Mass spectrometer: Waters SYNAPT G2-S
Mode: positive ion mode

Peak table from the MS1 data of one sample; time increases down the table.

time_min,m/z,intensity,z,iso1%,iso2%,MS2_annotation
6.15,115.055,3.0e3,-,-,-,
6.15,105.070,1.9e3,-,-,-,
6.15,163.076,1.9e3,-,-,-,
6.15,119.086,1.7e3,-,-,-,
6.15,409.147,1.5e3,-,-,-,
6.20,300.216,2.5e5,-,-,-,
6.20,457.203,5.3e4,-,-,-,
6.20,253.143,7.0e3,-,-,-,
6.20,455.224,3.9e3,-,-,-,
6.20,260.047,3.1e3,-,-,-,
6.20,151.112,2.1e3,-,-,-,
6.20,381.189,2.1e3,-,-,-,
6.20,145.101,1.7e3,-,-,-,
6.26,411.161,1.9e4,-,-,-,
6.26,235.131,5.3e3,-,-,-,
6.26,310.003,5.2e3,-,-,-,
6.26,274.143,4.3e3,-,-,-,
6.26,437.178,3.6e3,-,-,-,
6.26,177.128,2.2e3,-,-,-,
6.26,133.102,2.0e3,-,-,-,
6.35,310.201,9.3e5,1,16,-,
6.35,365.120,2.3e4,-,-,-,
6.35,251.127,2.2e4,-,-,-,
6.35,358.258,7.7e3,-,-,-,
6.35,199.021,6.2e3,-,-,-,
6.35,149.096,6.2e3,-,-,-,
6.35,121.102,6.0e3,-,-,-,
6.35,373.273,5.8e3,-,-,-,
6.35,505.239,4.3e3,-,-,-,
6.35,189.090,2.9e3,-,-,-,
6.41,367.136,1.3e4,1,19,-,
6.41,266.013,1.1e4,1,13,65,
6.41,305.185,8.2e3,-,-,-,
6.41,123.117,2.5e3,-,-,-,
6.41,172.976,2.0e3,-,-,-,
6.49,470.039,1.7e5,1,19,62,
6.49,230.037,9.5e4,-,-,-,C13H9ClNO+
6.49,510.031,8.8e4,1,18,61,C20H19Cl2NNaO9+
6.49,294.008,6.5e4,1,13,59,C14H10Cl2NO2+
6.49,231.043,4.4e4,-,-,-,
